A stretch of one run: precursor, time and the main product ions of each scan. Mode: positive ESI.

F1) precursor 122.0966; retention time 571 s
strong (>30%): 77.039 79.055 106.065 122.095
medium (5-30%): 53.040 81.070 107.071 120.080
weak (<5%): 65.040 66.047 67.050 91.050 92.048 94.066

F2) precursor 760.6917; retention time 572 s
strong (>30%): 665.594 701.610
medium (5-30%): 384.324 401.353 683.579 683.609 689.552 760.682

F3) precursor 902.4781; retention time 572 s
strong (>30%): 219.175 460.331 540.260 870.442 902.467
medium (5-30%): 388.216 515.264 572.279 590.368 607.385 687.304 687.330 719.359 867.560

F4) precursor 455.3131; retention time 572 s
strong (>30%): 415.146
medium (5-30%): 185.058 217.081 401.131 415.176 416.152 431.180 437.337 455.314
weak (<5%): 161.088 399.122 419.375 431.156

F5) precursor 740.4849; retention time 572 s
strong (>30%): 431.176 645.625 681.645
medium (5-30%): 381.382 423.365 645.666 663.653 679.516 722.609 723.519

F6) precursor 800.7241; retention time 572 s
strong (>30%): 219.175 665.596 740.589
medium (5-30%): 381.401 384.325 401.350 423.367 431.179 645.628 683.601 701.585 701.622 701.655 800.734

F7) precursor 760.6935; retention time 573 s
strong (>30%): 384.327 401.353 665.600 701.624
medium (5-30%): 355.301 683.604 760.693

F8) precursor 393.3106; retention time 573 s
strong (>30%): 149.025 375.306
medium (5-30%): 69.070 134.069 150.027 167.040 183.121 209.130 234.130 249.165 250.162 267.170 375.283 376.270

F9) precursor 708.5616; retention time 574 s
strong (>30%): 447.360 461.377 578.450 673.535 690.574 691.534 691.552 708.564
medium (5-30%): 177.058 195.136 231.172 528.421 672.560 673.477

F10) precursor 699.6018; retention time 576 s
strong (>30%): 663.568 681.577 681.603
medium (5-30%): 382.298 384.318 384.341 399.338 400.330 401.354 415.379 664.617
weak (<5%): 355.304 382.327 682.542

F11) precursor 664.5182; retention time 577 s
strong (>30%): 293.213 337.271 629.474
medium (5-30%): 109.102 227.119 367.247 630.475 646.615 664.510
weak (<5%): 123.108 177.053 275.198 547.407 611.461

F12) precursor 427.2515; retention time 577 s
strong (>30%): 164.984 178.999 427.250
medium (5-30%): 180.979 247.059 247.068 261.073 329.142 409.382
weak (<5%): 81.072 109.102 135.113 205.192 382.293

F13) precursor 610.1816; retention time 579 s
strong (>30%): 355.068 395.365 413.375
medium (5-30%): 147.065 159.114 227.178 266.997 281.052 293.211 395.344 400.985 415.038 574.498 575.458

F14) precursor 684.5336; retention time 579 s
strong (>30%): 385.330 402.352 648.609 648.637 666.563 666.596
medium (5-30%): 384.330 384.386 401.352 647.640 648.551 648.662 666.500 667.642

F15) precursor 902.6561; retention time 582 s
strong (>30%): 125.096 143.108 157.122 267.197 285.209 299.222 583.414 885.625
medium (5-30%): 97.101 303.219 441.324 601.427 743.519 866.672

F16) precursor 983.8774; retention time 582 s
strong (>30%): 665.596 983.881
medium (5-30%): 384.327 401.355 683.614 965.862
weak (<5%): 947.859 947.881

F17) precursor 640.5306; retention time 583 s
strong (>30%): 605.501 623.526 640.539
medium (5-30%): 89.062 123.116 283.172 313.276 371.224 461.412 569.513 587.523 605.458 622.553 623.551

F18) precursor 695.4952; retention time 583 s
strong (>30%): 677.571 678.544 695.504
medium (5-30%): 133.099 437.329 507.409 659.541 659.563 659.606 659.647 677.460 677.538 677.632 677.660

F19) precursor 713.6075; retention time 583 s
strong (>30%): 677.586 695.576 695.635 713.597
medium (5-30%): 81.067 269.217 414.395 425.363 431.400 449.364 567.492 695.417 695.447 695.547

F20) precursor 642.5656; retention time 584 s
strong (>30%): 105.070 625.410
medium (5-30%): 313.269 385.289 579.487 589.482 607.499
weak (<5%): 606.545 624.526

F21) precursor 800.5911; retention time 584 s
strong (>30%): 665.591 800.597
medium (5-30%): 384.325 401.359 407.366 461.318 461.342 665.620 683.594 701.619 715.506 733.508 733.542 782.560

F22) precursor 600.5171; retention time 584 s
strong (>30%): 564.509 582.545
medium (5-30%): 275.251 280.266 292.261 310.273 407.345 411.369 534.495 546.489 546.509 547.460 564.541 582.484

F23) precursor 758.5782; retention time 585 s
strong (>30%): 231.169 449.377 566.446 679.527 679.560 704.617 704.651 723.564 740.605
medium (5-30%): 80.050 338.348 580.443 679.503 705.574

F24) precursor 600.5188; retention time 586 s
strong (>30%): 546.506 564.492 564.530 582.544
medium (5-30%): 69.074 82.064 175.149 280.264 292.271 397.344 546.482 565.466 582.508 582.574

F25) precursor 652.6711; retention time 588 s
strong (>30%): 312.326 313.332 314.334
medium (5-30%): 315.334 338.346 339.343 340.352 341.354
weak (<5%): 323.322

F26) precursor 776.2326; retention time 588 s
strong (>30%): 281.051 341.018 355.069 371.102 429.088 445.122
medium (5-30%): 223.063 266.999 297.083 321.314 338.339 503.108 741.175 776.229

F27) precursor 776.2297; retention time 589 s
strong (>30%): 281.051 341.020 355.071 371.100 429.089 445.121
medium (5-30%): 223.063 267.000 297.084 415.037 429.373 503.104 741.188 776.231

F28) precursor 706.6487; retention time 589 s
strong (>30%): 395.326
medium (5-30%): 109.099 121.065 163.146 312.322 395.186 653.535 670.552 670.591 671.514 671.593 688.498 688.545 688.567

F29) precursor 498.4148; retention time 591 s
strong (>30%): 255.193 283.225 463.373 498.416
medium (5-30%): 80.049 83.087 89.062 107.086 121.103 133.084 181.168 463.417 463.449 480.390

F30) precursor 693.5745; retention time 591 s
strong (>30%): 86.097 245.186 312.327 421.378 449.375 580.469
medium (5-30%): 199.181 227.177 358.272 467.384 562.458 665.558 675.540 675.682

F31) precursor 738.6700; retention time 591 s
strong (>30%): 86.097 245.188 312.327 421.387 427.358 449.371 580.473 675.543 693.554
medium (5-30%): 199.184 467.385 562.448 665.564 720.579

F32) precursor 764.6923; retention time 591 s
strong (>30%): 427.355
medium (5-30%): 338.346 719.563 729.546 747.534
weak (<5%): 747.486

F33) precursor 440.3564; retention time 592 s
strong (>30%): 71.087 89.061 283.197 297.194 405.404 422.433 423.318
medium (5-30%): 60.050 83.087 95.086 107.050 177.115 177.174 283.160

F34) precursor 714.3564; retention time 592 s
strong (>30%): 534.482 678.602 696.615 714.356
medium (5-30%): 313.326 385.339 402.356 534.510 660.597 661.536 679.486 696.544 697.571 697.596

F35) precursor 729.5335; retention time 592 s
strong (>30%): 384.324 412.358 693.626 711.539 729.541
medium (5-30%): 401.347 429.379 676.562 693.681 694.489 694.572 711.592 711.643 712.608

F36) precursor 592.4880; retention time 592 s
strong (>30%): 395.370 592.494
medium (5-30%): 95.084 123.114 137.131 139.149 147.122 157.106 159.116 297.262 395.346 574.478 574.512 574.527

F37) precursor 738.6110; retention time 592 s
strong (>30%): 693.545 738.612
medium (5-30%): 86.097 245.186 312.326 358.273 421.374 427.355 449.375 580.461 665.549 675.559 720.562 721.564

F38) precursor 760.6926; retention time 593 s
strong (>30%): 384.326 665.591 701.612
medium (5-30%): 401.351 683.603 760.686
weak (<5%): 355.299 563.474

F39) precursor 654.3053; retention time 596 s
strong (>30%): 411.359 654.308
medium (5-30%): 107.048 119.082 133.062 163.073 251.197 277.131 309.247 325.150 374.239 577.441 619.300 636.584

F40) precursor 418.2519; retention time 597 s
strong (>30%): 129.055 183.098 201.113 401.211
medium (5-30%): 46.069 83.049 101.058 111.046
weak (<5%): 418.254

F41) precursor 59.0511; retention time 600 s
strong (>30%): 43.021
medium (5-30%): 41.041 42.013

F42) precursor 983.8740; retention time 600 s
strong (>30%): 665.597 983.874
medium (5-30%): 384.323 401.352 683.613 805.575 947.840 965.875
weak (<5%): 665.540 947.898 948.638

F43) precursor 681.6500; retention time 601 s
strong (>30%): 381.382 645.624 681.646
medium (5-30%): 364.355 663.633
weak (<5%): 100.111

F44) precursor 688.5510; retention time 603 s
strong (>30%): 607.471 625.487 639.592 652.570 670.598 688.553
medium (5-30%): 181.126 301.180 384.331 386.343 387.336 388.347 565.465 670.550

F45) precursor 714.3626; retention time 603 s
strong (>30%): 678.594 696.620 714.361
medium (5-30%): 133.062 163.078 171.072 282.276 358.322 386.335 401.352 661.558 679.455 688.574 696.661

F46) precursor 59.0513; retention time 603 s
strong (>30%): 43.020
medium (5-30%): 42.015
weak (<5%): 42.025

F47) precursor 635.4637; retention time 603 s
strong (>30%): 617.447
medium (5-30%): 97.105 100.115 211.092 211.137 325.270 339.290 395.344 599.528 617.418 617.488 617.564 618.442

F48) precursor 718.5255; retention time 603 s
strong (>30%): 384.325 401.351 665.593 701.612
medium (5-30%): 355.299 683.602

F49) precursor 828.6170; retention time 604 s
strong (>30%): 461.328 828.612
medium (5-30%): 265.185 407.309 491.342 666.628 729.533 743.530 743.567 761.561 775.552 792.590
weak (<5%): 201.169 319.236

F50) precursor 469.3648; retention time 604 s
strong (>30%): 469.368
medium (5-30%): 189.021

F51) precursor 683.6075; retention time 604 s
strong (>30%): 384.326 401.352 647.637 665.598
medium (5-30%): 355.298 382.387 638.628
weak (<5%): 367.304 620.632

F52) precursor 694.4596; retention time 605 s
strong (>30%): 415.207 621.382 676.603 677.430
medium (5-30%): 381.373 381.401 383.394 491.247 565.323 621.352 623.565 647.648 659.559 676.579

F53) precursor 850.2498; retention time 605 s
strong (>30%): 341.016 355.069 371.102 429.086 850.243
medium (5-30%): 223.065 266.997 281.053 297.083 445.117 503.108 519.130 815.193 815.236

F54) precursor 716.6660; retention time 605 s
strong (>30%): 358.309 639.582 657.586 679.574
medium (5-30%): 375.336 384.324 401.352 663.578 680.597 699.594 716.658

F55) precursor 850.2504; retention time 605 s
strong (>30%): 281.051 355.072 371.103 429.086 445.118 850.253
medium (5-30%): 223.062 266.998 297.081 341.019 384.331 519.143 680.595 815.205

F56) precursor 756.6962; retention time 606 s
strong (>30%): 639.575
medium (5-30%): 358.310 358.324 375.337 384.328 401.342 401.368 657.601 721.491 721.585 738.504 738.566 739.544 756.696

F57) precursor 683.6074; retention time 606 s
strong (>30%): 384.326 401.351 665.595
medium (5-30%): 355.298 620.615 638.632 647.636
weak (<5%): 382.388

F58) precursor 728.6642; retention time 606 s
strong (>30%): 384.325 665.595
medium (5-30%): 401.351 647.635 683.602 692.614 705.588 711.617 728.664
weak (<5%): 683.658 705.631

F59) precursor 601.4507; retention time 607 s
strong (>30%): 314.267 565.494 601.446
medium (5-30%): 165.166 314.293

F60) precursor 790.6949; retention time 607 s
strong (>30%): 313.282 575.499 665.582 667.628 701.607 755.561
medium (5-30%): 195.039 311.286 411.354 429.342 683.597 755.538 773.609 790.699

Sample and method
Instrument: TripleTOF 5600
Run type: pooled QC
Method: positive mode, TripleTOF 5600
Data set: Nitrogen deposition soil samples
Tags: untargeted soil metabolomics
